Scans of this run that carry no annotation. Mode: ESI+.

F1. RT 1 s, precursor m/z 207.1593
<mz_array>55.054 57.070 66.034 83.061 83.086 89.060 99.083 101.097 107.070 124.087 133.086 148.087 151.096 165.113</mz_array>
<intensity_array>0.14 0.29 0.04 0.12 0.06 1.00 0.03 0.12 0.03 0.17 0.14 0.04 0.18 0.14</intensity_array>

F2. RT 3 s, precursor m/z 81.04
<mz_array>53.998 54.034</mz_array>
<intensity_array>0.37 1.00</intensity_array>

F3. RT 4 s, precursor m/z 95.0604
<mz_array>53.998 54.034 68.050 95.060</mz_array>
<intensity_array>1.00 0.69 0.04 0.50</intensity_array>

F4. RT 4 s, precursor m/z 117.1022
<mz_array>59.049 72.045 74.096 77.999 79.023 100.076 117.103</mz_array>
<intensity_array>0.07 0.68 1.00 0.05 0.05 0.45 0.12</intensity_array>

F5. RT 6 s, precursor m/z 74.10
<mz_array>50.140 57.045 57.070 70.015 70.586 74.096</mz_array>
<intensity_array>0.01 0.33 0.02 0.01 0.02 1.00</intensity_array>

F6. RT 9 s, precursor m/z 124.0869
<mz_array>83.060 96.044 124.087</mz_array>
<intensity_array>0.11 0.09 1.00</intensity_array>

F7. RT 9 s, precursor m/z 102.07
<mz_array>57.045 61.040</mz_array>
<intensity_array>0.15 1.00</intensity_array>

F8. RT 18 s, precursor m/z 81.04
<mz_array>53.998 54.034</mz_array>
<intensity_array>0.36 1.00</intensity_array>

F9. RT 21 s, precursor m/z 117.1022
<mz_array>59.049 72.045 74.032 74.096 100.076 111.881 117.103</mz_array>
<intensity_array>0.07 0.74 0.06 1.00 0.69 0.06 0.29</intensity_array>

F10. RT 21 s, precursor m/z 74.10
<mz_array>57.045 58.596 59.742 66.443 67.317 74.096</mz_array>
<intensity_array>0.21 0.01 0.01 0.01 0.01 1.00</intensity_array>

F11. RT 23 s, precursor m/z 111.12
<mz_array>53.023 55.055 69.070 83.060</mz_array>
<intensity_array>0.05 0.28 1.00 0.34</intensity_array>

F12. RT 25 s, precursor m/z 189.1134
<mz_array>62.982 64.927 66.034 107.060 123.965 148.087 154.939 189.113</mz_array>
<intensity_array>0.11 0.09 0.45 1.00 0.08 0.40 0.07 0.87</intensity_array>

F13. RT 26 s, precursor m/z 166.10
<mz_array>59.049 73.065 83.060 124.087 166.097</mz_array>
<intensity_array>0.04 0.13 0.06 1.00 0.11</intensity_array>

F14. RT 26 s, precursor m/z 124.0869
<mz_array>60.937 83.060 107.900 124.087</mz_array>
<intensity_array>0.04 0.24 0.05 1.00</intensity_array>

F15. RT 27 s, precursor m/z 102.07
<mz_array>57.045 60.045 61.040</mz_array>
<intensity_array>0.14 0.04 1.00</intensity_array>

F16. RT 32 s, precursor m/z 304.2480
<mz_array>53.002 55.054 69.070 83.085 111.116 199.168</mz_array>
<intensity_array>0.08 0.14 0.85 0.04 1.00 0.13</intensity_array>

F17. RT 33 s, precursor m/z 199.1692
<mz_array>53.003 55.055 69.070 74.096 111.117 158.155</mz_array>
<intensity_array>0.09 0.17 1.00 0.03 0.75 0.12</intensity_array>

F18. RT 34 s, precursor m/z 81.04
<mz_array>53.998 54.034</mz_array>
<intensity_array>0.27 1.00</intensity_array>

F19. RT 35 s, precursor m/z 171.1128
<mz_array>55.055 57.057 72.044 83.085 84.081 89.071 108.081 125.108 171.113</mz_array>
<intensity_array>0.09 0.09 0.25 0.06 0.08 0.11 0.07 1.00 0.69</intensity_array>

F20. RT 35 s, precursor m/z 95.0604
<mz_array>53.998 54.034 68.049 95.060</mz_array>
<intensity_array>1.00 0.72 0.08 0.41</intensity_array>

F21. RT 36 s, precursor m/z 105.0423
<mz_array>60.771 66.318 74.188 93.669 98.984</mz_array>
<intensity_array>0.56 0.69 0.60 0.63 1.00</intensity_array>

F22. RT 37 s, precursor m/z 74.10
<mz_array>57.045 57.937 58.036 58.351 69.237 74.096</mz_array>
<intensity_array>0.30 0.01 0.01 0.01 0.01 1.00</intensity_array>

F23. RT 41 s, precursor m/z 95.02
<mz_array>53.998 54.034 68.049</mz_array>
<intensity_array>1.00 0.69 0.09</intensity_array>

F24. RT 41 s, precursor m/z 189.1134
<mz_array>59.998 62.982 64.927 66.034 107.061 148.087 159.972 189.112</mz_array>
<intensity_array>0.07 0.09 0.19 0.53 1.00 0.55 0.09 0.69</intensity_array>

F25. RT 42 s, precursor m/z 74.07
<mz_array>51.496 57.045 57.070 57.472 59.073 66.809 74.071</mz_array>
<intensity_array>0.04 1.00 0.11 0.04 0.04 0.04 0.42</intensity_array>

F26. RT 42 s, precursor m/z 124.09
<mz_array>67.025 83.060 108.127 124.087</mz_array>
<intensity_array>0.04 0.12 0.04 1.00</intensity_array>

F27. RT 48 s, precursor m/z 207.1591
<mz_array>55.055 57.070 83.061 83.086 89.060 101.096 107.070 124.087 133.086 145.122 148.087 151.096 165.113 166.097</mz_array>
<intensity_array>0.16 0.38 0.12 0.05 1.00 0.17 0.04 0.17 0.16 0.05 0.05 0.15 0.19 0.06</intensity_array>

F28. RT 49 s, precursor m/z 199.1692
<mz_array>53.002 55.054 69.070 83.085 111.116 158.155</mz_array>
<intensity_array>0.10 0.13 1.00 0.04 0.75 0.11</intensity_array>

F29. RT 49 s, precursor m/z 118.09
<mz_array>58.065 59.073 80.047 118.086</mz_array>
<intensity_array>0.43 0.11 0.07 1.00</intensity_array>

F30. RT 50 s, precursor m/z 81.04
<mz_array>53.998 54.034</mz_array>
<intensity_array>0.36 1.00</intensity_array>

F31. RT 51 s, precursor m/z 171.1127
<mz_array>55.055 57.057 72.045 83.086 84.081 89.071 108.081 125.108 171.113</mz_array>
<intensity_array>0.07 0.11 0.26 0.04 0.04 0.11 0.07 1.00 0.75</intensity_array>

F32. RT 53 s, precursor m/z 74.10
<mz_array>57.045 63.460 69.418 70.386 74.096</mz_array>
<intensity_array>0.26 0.01 0.01 0.01 1.00</intensity_array>

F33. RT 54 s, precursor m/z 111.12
<mz_array>53.002 55.054 69.070 83.060</mz_array>
<intensity_array>0.08 0.25 1.00 0.14</intensity_array>

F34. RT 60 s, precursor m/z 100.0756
<mz_array>55.054 58.029 69.996 83.085 100.076</mz_array>
<intensity_array>0.22 0.10 0.04 0.28 1.00</intensity_array>

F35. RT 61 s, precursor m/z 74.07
<mz_array>57.045 74.071</mz_array>
<intensity_array>1.00 0.42</intensity_array>

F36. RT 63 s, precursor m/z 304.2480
<mz_array>53.003 55.054 69.070 83.085 111.117 199.169</mz_array>
<intensity_array>0.05 0.12 0.80 0.04 1.00 0.12</intensity_array>

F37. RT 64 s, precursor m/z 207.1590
<mz_array>55.054 57.070 83.060 89.060 101.097 107.061 107.070 124.087 133.086 145.122 148.087 151.096 165.113 166.098</mz_array>
<intensity_array>0.14 0.32 0.14 1.00 0.17 0.04 0.04 0.18 0.19 0.03 0.05 0.11 0.14 0.03</intensity_array>

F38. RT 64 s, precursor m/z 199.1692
<mz_array>53.002 55.054 69.070 83.085 111.117 158.153</mz_array>
<intensity_array>0.08 0.15 1.00 0.03 0.76 0.11</intensity_array>

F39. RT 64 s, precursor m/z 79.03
<mz_array>51.376 52.019 59.592 63.998</mz_array>
<intensity_array>0.05 1.00 0.06 0.12</intensity_array>

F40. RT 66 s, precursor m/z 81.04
<mz_array>53.998 54.034</mz_array>
<intensity_array>0.38 1.00</intensity_array>

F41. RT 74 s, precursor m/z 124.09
<mz_array>83.060 96.044 124.087</mz_array>
<intensity_array>0.21 0.05 1.00</intensity_array>

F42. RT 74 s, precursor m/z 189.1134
<mz_array>62.982 64.927 66.034 107.061 123.964 148.087 189.113</mz_array>
<intensity_array>0.33 0.06 0.52 1.00 0.10 0.48 0.93</intensity_array>

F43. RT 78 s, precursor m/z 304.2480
<mz_array>53.002 55.054 69.070 111.116 199.168</mz_array>
<intensity_array>0.06 0.15 0.76 1.00 0.12</intensity_array>

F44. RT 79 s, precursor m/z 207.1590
<mz_array>55.054 57.070 66.034 83.060 83.085 89.060 101.097 107.070 124.086 133.086 145.122 148.087 151.098 165.113</mz_array>
<intensity_array>0.17 0.39 0.05 0.15 0.05 1.00 0.23 0.05 0.20 0.17 0.05 0.03 0.12 0.17</intensity_array>

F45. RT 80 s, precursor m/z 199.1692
<mz_array>53.002 55.054 69.070 111.117 158.153</mz_array>
<intensity_array>0.04 0.14 1.00 0.61 0.12</intensity_array>

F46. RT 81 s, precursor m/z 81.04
<mz_array>53.998 54.034</mz_array>
<intensity_array>0.38 1.00</intensity_array>

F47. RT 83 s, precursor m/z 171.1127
<mz_array>55.054 57.057 72.045 84.080 89.071 108.081 125.108 171.114</mz_array>
<intensity_array>0.08 0.08 0.21 0.09 0.10 0.10 1.00 0.68</intensity_array>

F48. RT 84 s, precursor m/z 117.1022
<mz_array>59.049 72.045 74.096 100.075 111.849 117.103</mz_array>
<intensity_array>0.06 0.77 1.00 0.61 0.06 0.27</intensity_array>

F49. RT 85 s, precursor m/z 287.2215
<mz_array>55.055 69.070 111.117 264.303</mz_array>
<intensity_array>0.13 0.99 1.00 0.06</intensity_array>

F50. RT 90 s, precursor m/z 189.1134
<mz_array>62.982 64.927 66.034 107.060 112.083 148.087 159.202 189.112</mz_array>
<intensity_array>0.10 0.11 0.42 1.00 0.06 0.34 0.06 0.77</intensity_array>

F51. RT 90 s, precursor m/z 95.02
<mz_array>53.998 54.034 68.050</mz_array>
<intensity_array>1.00 0.73 0.03</intensity_array>

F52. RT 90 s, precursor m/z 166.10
<mz_array>73.065 83.061 124.087 141.944 166.098</mz_array>
<intensity_array>0.19 0.07 1.00 0.03 0.13</intensity_array>

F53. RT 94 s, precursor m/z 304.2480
<mz_array>53.003 55.055 69.070 83.085 111.116 199.168</mz_array>
<intensity_array>0.05 0.11 0.68 0.04 1.00 0.15</intensity_array>

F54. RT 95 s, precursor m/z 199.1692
<mz_array>53.002 55.054 69.070 83.085 111.117 158.153</mz_array>
<intensity_array>0.09 0.13 1.00 0.06 0.76 0.09</intensity_array>

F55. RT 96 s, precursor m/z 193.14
<mz_array>59.049 111.116 117.091 121.967 123.964 144.983 146.981 151.096 171.114</mz_array>
<intensity_array>1.00 0.04 0.05 0.39 0.16 0.24 0.11 0.04 0.05</intensity_array>

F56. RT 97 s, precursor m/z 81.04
<mz_array>53.998 54.034</mz_array>
<intensity_array>0.29 1.00</intensity_array>

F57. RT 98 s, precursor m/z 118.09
<mz_array>58.065 59.073 101.078 105.142 106.140</mz_array>
<intensity_array>0.89 1.00 0.22 0.22 0.21</intensity_array>

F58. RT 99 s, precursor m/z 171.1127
<mz_array>55.055 57.057 72.045 83.085 84.081 89.071 108.081 125.108 171.114</mz_array>
<intensity_array>0.10 0.12 0.23 0.06 0.10 0.11 0.09 1.00 0.80</intensity_array>

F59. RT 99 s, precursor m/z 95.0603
<mz_array>53.998 54.034 68.050 95.060</mz_array>
<intensity_array>1.00 0.68 0.07 0.44</intensity_array>

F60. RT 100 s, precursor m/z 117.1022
<mz_array>72.045 74.097 94.864 100.076 117.103</mz_array>
<intensity_array>0.68 1.00 0.06 0.50 0.25</intensity_array>

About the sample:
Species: Homo sapiens
Instrument: Q Exactive
Smoking: NonSmoker
Clinical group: resistant hypertension patients
Extract: chloroform/methanol/water (1:3:1)
Material: urine
Method: pHILIC, Q Exactive, positive mode MS/MS
Title: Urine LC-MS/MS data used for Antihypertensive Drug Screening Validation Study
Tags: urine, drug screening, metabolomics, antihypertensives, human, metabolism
